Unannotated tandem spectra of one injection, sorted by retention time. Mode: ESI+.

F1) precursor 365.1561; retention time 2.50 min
86.0950;2.1
157.0760;1.9
217.1151;3.4
245.1315;3.0
253.1125;1.9
305.1545;11.5
306.1687;1.9
320.1048;2.0
346.1787;2.1
363.1623;95.4
365.1574;100.0

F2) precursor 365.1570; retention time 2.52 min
305.1561;9.5
363.1621;100.0
365.1592;14.7

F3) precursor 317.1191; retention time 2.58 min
84.0837;7.8
102.0555;4.1
115.0595;5.3
116.0683;9.6
127.0890;5.8
133.0450;4.3
159.1143;6.4
187.1027;5.4
219.1179;4.3
237.1297;4.2
244.1694;5.0
258.1211;4.2
273.1235;5.0
298.1663;4.7
299.1086;6.8
307.0430;6.4
315.1437;9.5
317.1206;100.0

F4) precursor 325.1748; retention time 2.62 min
84.0399;2.1
116.0705;3.0
134.0450;2.3
152.0096;2.1
182.0497;4.1
207.1146;7.6
208.0286;2.6
215.1373;3.7
225.1224;12.4
226.1194;2.1
229.1553;4.0
231.0856;2.2
236.0691;2.8
243.1310;2.1
264.0794;2.2
307.1682;4.3
323.1114;3.0
325.1751;100.0

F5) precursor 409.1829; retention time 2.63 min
85.0316;1.0
86.0960;1.9
116.0682;1.4
129.1039;1.3
151.0785;1.0
192.0696;1.2
217.1086;1.0
261.1317;1.4
295.1752;1.0
297.0958;1.1
319.1312;1.2
328.2018;1.2
349.1808;1.4
349.2128;1.1
357.1139;1.5
399.0070;1.0
407.1876;24.3
409.1831;100.0

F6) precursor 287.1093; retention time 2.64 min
86.1012;17.5
100.0400;9.2
116.0727;17.5
129.0954;12.3
143.1193;9.2
157.0913;12.0
172.0452;8.9
179.0580;8.9
181.0080;9.8
189.1222;22.2
201.1293;12.0
203.0601;9.2
226.0598;21.5
243.0905;9.2
246.2263;11.7
269.1159;11.1
285.1349;9.8
287.1077;100.0

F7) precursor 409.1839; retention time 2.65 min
349.1840;7.8
407.1886;100.0
409.1847;14.0

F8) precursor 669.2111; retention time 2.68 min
103.0398;18.7
147.0654;5.6
156.0111;46.4
157.0148;3.7
158.0065;2.9
191.0901;5.2
235.1173;6.1
271.0311;100.0
272.0328;11.7
273.0272;8.3
279.1432;3.0
323.1681;2.2
353.1790;13.0
354.1810;2.9
399.1857;69.3
400.1877;11.2
401.1910;3.1

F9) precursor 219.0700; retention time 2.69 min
115.0068;1.2
117.0374;2.0
126.0433;7.4
133.0174;2.3
139.0528;7.3
146.0426;11.1
148.0584;3.1
150.9903;1.2
155.0472;5.3
159.0497;2.4
161.0643;15.7
163.0290;2.8
168.0544;19.0
181.0365;1.6
181.0631;5.3
190.0677;23.5
195.0507;1.2
219.0698;100.0

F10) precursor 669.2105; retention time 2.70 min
103.0396;13.6
147.0650;6.0
156.0115;39.7
157.0137;2.8
191.0897;4.5
235.1152;2.7
271.0308;100.0
272.0343;10.7
273.0306;5.5
279.1389;2.9
323.1667;2.9
353.1801;14.7
399.1855;52.6
400.1876;9.0
401.1918;2.2

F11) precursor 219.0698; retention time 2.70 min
120.0271;1.8
126.0425;3.6
133.0270;2.6
135.0471;2.4
139.0537;11.9
146.0430;17.0
148.0611;4.8
151.0401;1.4
155.0481;7.6
159.0504;4.7
161.0630;11.6
168.0537;31.5
177.0434;2.7
181.0354;3.0
181.0605;5.2
190.0664;43.3
190.1210;1.6
219.0704;100.0

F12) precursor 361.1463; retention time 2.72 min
86.0975;14.4
116.0700;4.8
126.0901;5.1
129.1027;5.4
183.1531;4.5
185.1698;5.1
201.1232;5.6
213.1687;5.1
219.1543;7.3
229.1158;27.4
230.1180;5.1
243.1306;4.3
247.1114;9.2
275.1207;4.4
352.1396;5.7
359.1679;5.6
359.2221;4.2
361.1460;100.0

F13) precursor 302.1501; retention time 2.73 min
116.0716;34.0
129.1007;27.9
130.0679;36.7
132.0801;57.8
138.0503;25.2
139.0762;30.6
142.0665;38.1
159.0916;72.8
160.0965;32.0
170.0607;36.7
191.1300;29.9
209.1030;27.2
229.0544;23.1
255.1117;23.1
261.0565;25.2
285.1148;100.0
286.1044;38.8
302.1471;78.9

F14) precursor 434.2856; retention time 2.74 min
89.0609;33.4
133.0857;36.3
134.0884;3.1
177.1113;20.1
221.1366;6.4
265.1649;2.3
327.2002;3.3
371.2295;2.3
415.2536;100.0
416.2566;20.0
417.2559;4.2
432.2795;29.1
434.2880;2.3

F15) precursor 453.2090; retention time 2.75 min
393.2065;12.0
394.2150;2.4
451.2147;100.0
453.2105;44.3

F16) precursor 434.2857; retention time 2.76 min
89.0605;35.4
133.0859;37.5
134.0888;2.2
177.1113;19.6
221.1376;6.5
265.1624;3.2
327.1999;4.0
371.2257;3.3
415.2530;100.0
416.2578;22.4
417.2559;4.4
432.2801;33.0
434.2844;2.4

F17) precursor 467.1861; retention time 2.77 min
349.1836;3.9
407.1873;20.6
408.1932;4.2
465.1933;100.0
467.1857;46.3

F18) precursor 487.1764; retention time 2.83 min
180.1021;34.1
181.1075;14.4
201.1173;22.8
229.1080;11.9
245.1420;13.0
296.1657;15.5
350.1940;15.5
363.2052;16.4
423.2261;83.4
424.2275;33.2
425.2344;17.9
429.1669;17.3
439.2176;15.1
467.2178;22.6
468.2271;21.5
484.2738;85.2
485.2650;21.0
487.1743;100.0

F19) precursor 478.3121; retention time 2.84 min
89.0606;31.7
133.0858;34.5
134.0886;2.6
177.1118;19.8
178.1151;2.0
221.1375;8.0
265.1632;3.6
371.2278;2.6
415.2534;2.8
459.2800;100.0
460.2841;23.7
461.2871;5.4
476.3060;56.0
478.3119;2.6

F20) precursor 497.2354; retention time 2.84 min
120.0809;1.7
146.0588;1.1
166.0888;1.2
170.0737;1.2
182.0833;1.3
229.1560;2.2
231.1019;1.2
267.1349;1.1
301.0657;1.6
335.1281;1.1
364.1626;1.8
366.3169;1.2
407.1852;1.7
437.2404;5.8
439.2330;1.3
440.2668;1.2
495.2400;44.4
497.2363;100.0

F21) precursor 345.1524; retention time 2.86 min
86.0957;3.6
133.0851;2.2
168.0739;2.8
193.0382;2.1
198.0677;2.9
199.1800;3.6
200.1354;2.4
207.1188;2.1
222.9936;3.6
240.1518;2.5
240.9962;3.4
256.1083;2.2
257.0212;2.2
259.0101;3.1
271.0707;2.3
277.0276;2.1
298.1082;2.9
345.1513;100.0

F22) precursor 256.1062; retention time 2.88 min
90.0021;4.1
103.0364;3.3
117.0360;7.3
130.0369;3.0
139.0576;4.9
146.0423;6.4
155.0477;3.5
159.0528;3.2
161.0663;10.7
168.0539;6.2
174.0696;6.6
183.0787;20.3
205.0914;16.7
227.1035;10.6
233.0658;6.7
234.0936;4.5
241.0426;4.3
256.1071;100.0

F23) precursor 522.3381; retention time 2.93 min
87.0448;3.2
89.0605;41.2
133.0859;43.6
134.0889;3.0
177.1116;23.6
178.1135;2.2
221.1358;5.2
265.1616;3.3
309.1884;2.9
353.2160;2.4
415.2532;2.2
459.2818;2.6
503.3056;100.0
504.3086;26.2
505.3114;5.0
520.3322;85.1
522.3385;6.3

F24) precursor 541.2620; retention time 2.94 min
481.2611;10.0
482.2620;2.7
539.2674;100.0
541.2653;17.1

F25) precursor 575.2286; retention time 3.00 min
103.0385;2.6
215.1369;1.6
233.0578;1.6
239.0905;2.0
243.1191;2.0
245.1294;1.8
470.2147;1.6
473.1999;1.6
517.2257;31.0
518.2231;7.3
519.2029;1.7
555.2321;2.5
557.2298;2.0
571.3147;4.0
572.3226;17.1
573.2087;3.4
573.3234;6.6
575.2297;100.0

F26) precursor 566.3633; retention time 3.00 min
87.0449;3.0
89.0605;31.9
133.0861;31.5
177.1118;14.9
221.1369;4.0
265.1646;2.6
503.3044;2.2
547.3326;64.3
548.3365;17.7
549.3386;3.9
564.3592;100.0
566.3615;6.0

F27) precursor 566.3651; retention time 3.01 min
89.0605;30.5
133.0860;33.6
134.0895;2.5
177.1117;14.5
221.1390;3.4
265.1620;3.3
309.1892;2.2
459.2775;2.0
547.3326;68.6
548.3347;16.4
549.3370;4.3
564.3588;100.0
566.3645;6.2

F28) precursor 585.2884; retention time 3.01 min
525.2901;15.8
526.2861;5.0
583.2935;100.0
585.2898;58.9

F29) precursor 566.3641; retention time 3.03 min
87.0449;2.9
89.0606;33.8
131.0704;2.6
133.0860;33.9
134.0886;2.4
177.1118;13.9
221.1366;4.6
353.2134;2.3
503.3082;2.7
547.3324;64.4
548.3346;14.4
549.3375;3.3
564.3588;100.0
566.3653;4.0

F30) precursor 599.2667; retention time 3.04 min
481.2611;4.9
539.2682;19.4
540.2714;4.5
597.2727;100.0
599.2706;20.1

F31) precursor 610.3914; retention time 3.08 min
89.0606;18.1
133.0858;23.0
177.1118;9.7
221.1371;3.0
591.3589;45.9
592.3629;11.2
593.3656;2.8
608.3853;100.0
610.3926;6.5

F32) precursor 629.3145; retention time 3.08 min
116.0756;1.3
123.0821;1.4
155.0743;1.3
157.0962;1.7
229.1523;2.3
320.1397;1.4
327.0600;1.4
346.1456;1.4
350.1288;1.4
408.1111;1.6
443.2536;1.3
478.1338;1.3
532.2131;1.4
597.2560;1.7
622.7379;1.4
626.2902;1.3
627.3316;9.0
629.3127;100.0

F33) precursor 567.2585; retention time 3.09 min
86.0976;24.5
89.0627;30.6
133.0848;25.7
153.0529;17.7
207.1161;18.9
229.1592;27.5
305.1606;15.1
326.2021;15.1
353.2165;27.5
393.2228;17.7
471.3120;17.7
546.2586;18.5
547.2844;15.1
564.3260;28.7
564.3594;43.8
565.2632;27.9
565.3567;25.7
567.2619;100.0

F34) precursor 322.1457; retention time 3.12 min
86.0986;7.4
103.0402;9.4
136.0733;5.9
146.0410;7.3
161.0671;8.1
164.0695;8.1
168.0528;11.0
177.1111;6.3
183.0787;9.7
196.0873;12.3
218.0940;5.8
225.0879;17.1
227.1052;7.7
247.1042;8.5
249.1186;9.5
271.1322;6.2
277.0935;6.4
322.1455;100.0

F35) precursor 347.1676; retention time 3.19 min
89.0584;1.2
90.0640;1.6
103.0373;1.9
147.0429;1.6
195.0901;1.2
202.0927;1.4
204.0591;1.4
205.1283;1.5
214.1375;1.3
226.0805;1.2
264.1233;1.4
267.0908;1.2
276.2150;1.4
284.1301;1.2
329.1498;1.4
345.1548;4.0
345.1956;1.3
347.1680;100.0

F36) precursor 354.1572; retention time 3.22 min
87.0442;1.6
103.0773;2.3
133.0822;2.7
147.0628;1.2
167.0840;1.3
177.1127;3.4
178.1232;1.4
187.0612;1.5
237.1640;1.3
261.1329;1.3
297.0171;1.4
343.1645;1.2
344.6574;1.7
351.1456;1.5
352.1265;1.4
352.1557;2.8
352.2223;1.8
354.1580;100.0

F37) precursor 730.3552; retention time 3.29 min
613.3363;16.9
614.3400;5.0
671.3459;59.7
672.3499;17.8
673.3450;3.4
674.3480;1.9
727.4005;2.3
730.3542;100.0

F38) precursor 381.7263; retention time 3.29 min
89.0605;100.0
103.0378;63.1
133.0881;82.5
144.0786;25.2
147.0622;14.4
155.1045;11.2
166.0902;55.9
173.0798;13.2
177.1110;27.6
188.1033;26.2
195.0947;22.6
217.1051;14.4
232.1285;12.4
254.1410;11.8
276.1499;13.0
277.0981;16.0
373.2193;46.7
373.7141;18.6

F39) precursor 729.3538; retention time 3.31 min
103.0383;0.9
119.0805;0.9
245.1516;0.8
284.1235;0.8
388.2283;0.7
452.0146;0.7
578.8492;0.7
613.3392;4.1
614.3453;1.7
615.3441;0.9
671.3459;19.1
672.3500;4.0
673.3572;0.7
724.4001;0.7
725.3929;1.5
726.3988;2.7
727.4078;0.8
729.3538;100.0

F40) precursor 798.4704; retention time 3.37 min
87.0448;8.1
89.0605;7.2
103.0380;28.7
131.0676;10.3
133.0869;21.8
177.1108;10.5
180.1035;5.7
229.1396;6.3
299.1798;4.8
627.7297;5.0
745.4203;19.9
746.4150;6.2
781.4387;9.7
782.4401;8.5
795.3459;6.8
795.4030;5.5
796.4351;5.2
798.4667;100.0

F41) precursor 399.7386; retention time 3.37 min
87.0454;35.0
89.0610;71.3
102.0687;28.4
103.0398;71.4
103.0771;30.7
124.0809;18.4
133.0873;79.0
146.0940;17.6
147.0636;15.0
163.0936;13.1
166.0901;20.8
177.1119;40.6
196.0692;12.8
199.1236;17.0
228.1340;14.4
243.1500;24.1
272.1279;58.3
398.1867;100.0

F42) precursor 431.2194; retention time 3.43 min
87.0452;7.9
89.0610;41.6
103.0389;100.0
103.0761;19.0
104.0437;7.5
131.0686;6.7
133.0853;26.6
134.0889;8.4
147.0658;14.1
151.0663;17.8
173.0797;27.5
177.1132;18.2
191.0903;6.8
195.0922;38.4
217.1049;13.0
235.1158;12.6
239.1177;20.4
261.1336;7.5

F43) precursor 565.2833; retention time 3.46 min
113.0559;0.9
135.0912;0.7
143.0953;0.7
173.9772;0.7
177.1077;1.0
184.0981;0.9
192.0689;0.7
356.1794;0.8
507.2795;12.7
508.2863;3.1
509.2873;1.1
528.7844;0.8
545.3359;0.7
547.2487;0.8
562.3307;3.2
563.2501;0.7
563.3519;2.3
565.2825;100.0

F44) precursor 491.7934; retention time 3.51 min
89.0611;66.4
133.0841;100.0
144.0760;14.2
166.0913;30.8
177.1116;57.0
188.1016;28.3
210.1158;28.1
221.1372;18.9
232.1299;25.7
254.1417;28.9
262.1219;9.8
265.1656;9.5
276.1567;11.0
472.2914;29.2
480.7993;16.7
483.2834;57.2
483.7834;39.3
491.7902;26.7

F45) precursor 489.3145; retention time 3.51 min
89.0607;35.7
133.0864;45.5
144.0753;13.0
177.1130;18.4
188.1032;15.7
193.0515;9.9
210.1150;10.1
221.1404;7.3
232.1285;10.1
243.1505;9.0
265.1656;8.0
472.2862;7.8
480.7957;11.5
483.2812;25.2
486.2363;100.0
486.7411;82.9
487.2375;37.2
487.7514;11.0

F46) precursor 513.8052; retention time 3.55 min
89.0611;79.3
133.0858;100.0
144.0753;20.3
166.0887;46.9
177.1099;59.7
188.1032;23.0
210.1169;25.3
221.1393;21.2
232.1276;21.5
254.1429;23.1
276.1552;18.0
494.3055;12.8
502.8153;17.1
503.3170;18.6
503.8174;10.8
505.2928;67.8
505.7947;32.0
513.7999;49.3

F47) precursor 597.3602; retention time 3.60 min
87.0460;21.8
89.0602;91.6
101.0592;14.4
107.0710;15.8
126.0892;14.6
133.0851;100.0
145.0850;12.4
177.1108;60.2
214.1295;11.2
221.1373;25.8
265.1601;17.6
321.1808;19.2
343.1608;14.4
377.1429;11.2
427.2573;11.0
459.9235;10.8
503.3006;17.0
595.3325;45.8

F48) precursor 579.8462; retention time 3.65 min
89.0606;51.8
133.0862;57.7
149.0233;11.3
177.1106;23.1
188.1053;19.1
193.0480;100.0
210.1177;12.1
237.0734;20.8
325.1301;10.2
563.2688;36.9
564.2744;12.8
568.8513;18.9
569.3580;15.1
571.3321;36.2
571.8297;22.9
572.3322;10.2
577.3658;12.9
579.8452;60.6

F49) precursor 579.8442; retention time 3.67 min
89.0616;48.4
103.0397;12.4
133.0845;50.9
149.0248;12.2
177.1112;51.6
188.1020;14.8
193.0488;100.0
194.0496;18.6
237.0728;17.1
254.1418;22.5
276.1530;11.9
521.2948;19.5
522.3000;11.2
563.2678;31.7
569.3524;11.5
571.3350;26.2
571.8300;21.1
579.8425;44.3

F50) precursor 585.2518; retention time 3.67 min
80.0555;3.4
89.0605;13.6
102.0651;3.5
103.0397;4.6
124.0799;4.5
131.0714;5.7
133.0862;17.4
155.0993;5.1
175.0918;3.9
177.1112;7.1
199.1275;4.7
243.1492;4.4
578.3245;3.7
582.3241;100.0
582.7786;12.6
582.8235;58.9
583.3301;24.4
585.2527;91.4

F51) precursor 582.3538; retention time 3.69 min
80.0568;14.0
87.0449;7.5
89.0607;75.1
102.0672;8.6
124.0801;15.3
133.0855;100.0
146.0939;10.1
155.1001;15.8
168.1054;8.9
177.1124;69.3
193.0479;16.6
199.1256;32.3
221.1368;26.9
243.1497;14.8
265.1664;11.3
521.2940;9.3
579.2994;92.8
580.2991;49.4

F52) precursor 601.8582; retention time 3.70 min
89.0605;68.5
133.0859;87.8
144.0777;21.8
155.1056;15.4
177.1117;47.9
210.1143;16.2
221.1370;19.6
232.1298;26.0
243.1502;13.9
590.8564;13.7
593.3138;24.6
593.3492;40.4
593.8438;16.7
594.3585;23.6
599.2343;23.2
599.3859;20.4
599.8873;20.4
601.8589;100.0

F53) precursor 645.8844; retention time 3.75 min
89.0609;49.0
133.0868;54.3
144.0759;10.4
155.1021;13.9
177.1130;31.3
210.1149;8.4
254.1411;15.2
320.1848;8.1
634.8973;14.6
635.3962;16.6
635.8940;10.2
637.3688;17.8
637.8723;23.1
643.2682;9.0
643.4074;26.3
643.9074;21.2
644.0170;13.9
645.8870;100.0

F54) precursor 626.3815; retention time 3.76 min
89.0606;19.9
133.0865;31.2
155.1003;7.2
177.1122;24.7
199.1249;6.5
221.1368;10.5
243.1504;9.0
245.9371;4.4
247.9324;5.1
265.1642;7.7
301.1545;6.4
615.8579;4.4
622.0262;5.3
623.0325;100.0
623.3256;24.7
623.8654;6.9
624.0355;37.1
624.3327;10.2

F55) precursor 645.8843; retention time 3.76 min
89.0602;69.9
133.0868;58.1
144.0783;16.7
149.0236;16.5
166.0922;18.9
177.1124;55.2
221.1360;20.5
634.9003;19.2
635.3917;21.4
637.3723;38.2
637.8767;19.9
638.3721;21.8
643.2579;15.2
643.3489;15.6
643.4058;35.0
643.9135;20.8
644.2564;18.8
645.8846;100.0

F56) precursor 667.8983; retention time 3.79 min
87.0448;12.5
89.0609;48.6
133.0850;48.8
166.0876;13.3
177.1114;48.2
193.0483;45.6
221.1360;15.4
232.1289;23.1
237.0771;11.7
609.3488;24.3
651.3264;11.6
656.9043;21.3
659.3763;20.0
659.8915;16.1
660.3911;11.6
665.4202;39.6
665.9288;21.0
667.9001;100.0

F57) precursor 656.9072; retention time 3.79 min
89.0601;81.6
103.0406;34.8
131.0714;11.6
133.0845;100.0
166.0884;21.3
175.1005;14.4
177.1120;34.1
188.1023;12.6
207.1159;11.4
219.1252;11.9
221.1386;33.6
232.1296;21.7
265.1693;16.4
283.1758;10.8
317.1545;19.8
371.2256;11.2
655.3564;61.1
656.9088;27.3

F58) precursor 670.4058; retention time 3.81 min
87.0434;10.9
89.0608;100.0
102.0686;14.6
103.0395;11.4
124.0808;13.2
133.0855;97.4
155.1021;13.0
177.1117;87.5
188.1023;10.0
199.1252;31.9
221.1364;40.9
243.1515;28.1
265.1594;14.6
659.3860;10.0
659.8794;10.0
667.3570;56.2
667.8916;28.8
668.3594;48.5

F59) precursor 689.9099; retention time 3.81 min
87.0456;19.4
89.0612;52.4
133.0859;93.4
134.0916;21.1
166.0896;37.8
177.1124;64.1
193.0473;19.4
276.1505;12.6
678.9199;28.9
681.3729;14.6
681.4117;29.1
681.8959;29.4
687.2897;27.2
687.4360;61.9
687.9400;34.7
688.2895;12.1
688.3457;16.5
689.9085;100.0

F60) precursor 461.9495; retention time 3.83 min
80.0560;25.8
87.0455;10.0
89.0606;100.0
102.0672;15.3
103.0398;9.8
121.0837;5.2
124.0819;15.4
133.0853;91.5
146.0921;24.6
155.1001;40.3
166.0925;8.1
173.0784;13.0
175.0906;5.2
177.1127;58.1
188.1046;5.2
190.1237;6.8
221.1326;13.8
460.2022;5.6

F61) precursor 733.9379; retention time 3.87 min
89.0615;62.4
103.0374;16.2
131.0717;17.7
133.0863;33.9
155.1075;22.5
177.1103;36.5
179.1411;12.0
221.1350;17.7
507.2741;16.0
722.9389;12.8
723.4477;14.2
723.9639;17.4
725.4307;20.5
731.3186;21.9
731.4607;29.9
731.9466;15.1
732.3039;15.7
733.9409;100.0

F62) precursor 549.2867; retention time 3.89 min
89.0619;11.7
103.0817;5.4
133.0867;5.3
145.1005;5.2
177.1133;7.4
199.1289;5.4
218.0958;5.1
232.1234;6.9
243.1550;8.1
293.1192;8.8
363.1075;5.8
391.1548;7.5
405.2207;6.4
491.2828;6.9
546.2648;11.5
547.2758;6.8
547.3646;7.7
549.2892;100.0

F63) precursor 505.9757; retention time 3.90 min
89.0606;71.0
90.0661;6.2
102.0679;25.6
103.0381;10.1
124.0805;31.3
131.0694;8.9
133.0857;100.0
144.0779;12.5
146.0948;18.0
155.0990;45.9
177.1112;49.1
188.1046;13.4
190.1217;6.3
195.0926;6.3
199.1255;18.6
221.1362;16.0
243.1518;8.8
265.1668;6.4

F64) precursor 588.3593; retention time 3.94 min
89.0604;26.3
101.0603;13.0
103.0390;10.4
121.0283;9.7
133.0841;24.6
143.1040;9.3
167.0914;8.0
177.1070;13.8
187.1334;11.0
299.1358;9.9
343.1609;13.4
344.1729;26.3
466.2353;21.8
507.3529;8.6
535.3124;14.5
573.2220;13.8
585.2750;10.6
588.3577;100.0

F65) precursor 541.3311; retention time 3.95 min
80.0553;28.7
89.0616;48.1
102.0683;14.2
103.0373;24.7
124.0785;20.6
133.0872;100.0
155.0974;34.8
166.0922;23.7
175.0940;18.6
177.1125;44.5
188.1047;32.6
210.1181;24.7
215.1272;26.6
221.1409;18.4
232.1333;30.5
239.1175;15.9
243.1499;15.3
265.1651;19.8

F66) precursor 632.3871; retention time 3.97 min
87.0433;8.6
89.0614;23.1
103.0419;7.3
125.0950;16.0
133.0872;17.8
169.1222;9.5
177.1104;10.4
224.1352;8.6
231.1030;6.7
303.1703;28.3
304.1730;14.7
368.2415;7.1
391.9077;8.9
569.3502;7.3
579.3296;8.3
629.3691;10.6
630.3052;6.8
632.3882;100.0

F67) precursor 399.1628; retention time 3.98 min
119.0907;7.5
121.0979;6.3
159.1137;6.3
163.0389;7.3
192.1177;5.9
207.0657;12.6
222.1071;6.1
230.1610;6.9
269.0595;8.8
272.1302;9.2
291.1143;7.1
343.0896;5.9
366.9960;8.2
388.6938;7.5
396.4034;6.7
397.1841;7.8
397.2215;14.0
399.1628;100.0

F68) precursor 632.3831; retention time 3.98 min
89.0589;14.7
97.1027;13.4
103.0378;14.3
125.0981;14.7
133.0854;49.5
177.1130;18.2
190.0834;16.6
193.9968;12.7
231.1549;13.7
303.1709;34.9
305.1815;17.3
547.3357;12.7
570.3585;16.6
579.3521;15.6
612.3504;13.4
629.3735;13.4
630.3194;13.7
632.3917;100.0

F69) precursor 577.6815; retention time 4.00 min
87.0460;11.1
89.0600;100.0
102.0689;49.9
124.0791;24.2
133.0877;90.4
155.1011;32.7
168.1125;12.3
177.1114;64.1
178.1141;12.9
181.0653;10.5
199.1244;70.4
219.1243;14.2
221.1362;18.9
232.1292;17.2
243.1564;15.8
265.1634;15.8
270.8510;10.9
327.2031;11.5

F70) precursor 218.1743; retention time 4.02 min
97.0636;7.2
106.0551;14.2
132.0859;6.9
133.0611;6.1
146.0971;5.5
151.1323;10.7
156.1782;8.7
194.9464;7.5
195.9828;7.2
199.1024;7.2
199.1320;6.4
200.1373;6.4
200.1878;6.1
212.9607;7.2
213.9533;6.4
218.1745;100.0

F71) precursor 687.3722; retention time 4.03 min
124.0780;8.1
133.0853;8.3
159.0741;6.1
247.1001;7.4
270.1142;16.5
306.1663;7.4
315.1270;6.8
389.2139;6.4
437.2032;21.0
438.2106;7.1
439.2179;6.1
531.3451;6.3
561.6287;6.4
562.2861;38.6
563.2842;15.8
684.3203;6.1
684.9968;7.3
687.3809;100.0

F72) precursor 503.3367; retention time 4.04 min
81.0702;3.1
89.0607;5.5
93.0713;3.0
119.0863;3.5
145.0999;3.8
163.0904;5.1
171.1167;5.4
173.1317;2.8
175.1472;5.4
177.1111;3.2
221.1237;3.1
229.1120;3.0
265.1407;3.1
371.2117;3.9
389.2726;3.6
485.3200;4.3
501.3170;2.8
503.3355;100.0

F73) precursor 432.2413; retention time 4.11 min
99.0811;12.5
139.1135;17.2
144.0455;20.7
146.0262;15.6
231.0923;15.4
242.1199;32.9
293.2096;36.6
300.1259;40.8
314.1362;19.1
399.2090;14.6
413.3001;13.3
414.2275;74.0
415.2318;19.9
416.2391;14.9
430.1880;14.1
430.2241;19.9
430.2720;11.9
432.2413;100.0

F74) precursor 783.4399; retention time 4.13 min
83.0495;7.4
86.1014;7.8
149.0928;7.4
183.1098;7.1
195.1157;10.6
215.1325;10.8
245.0776;7.6
261.1305;7.4
425.1692;8.8
448.0983;8.5
484.0782;8.1
646.6264;7.4
653.4932;10.4
763.5519;7.1
779.4837;13.8
779.9014;7.6
780.5314;8.1
783.4395;100.0

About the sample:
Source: Homo sapiens
Mass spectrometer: maXis impact HD
Study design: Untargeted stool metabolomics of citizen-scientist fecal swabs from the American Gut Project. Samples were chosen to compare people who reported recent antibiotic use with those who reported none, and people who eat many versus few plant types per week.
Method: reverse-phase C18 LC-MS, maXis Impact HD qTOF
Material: stool (fecal swab)
Extract: 90% ethanol-water
Dataset: American Gut Phase 1 - Metabolomics
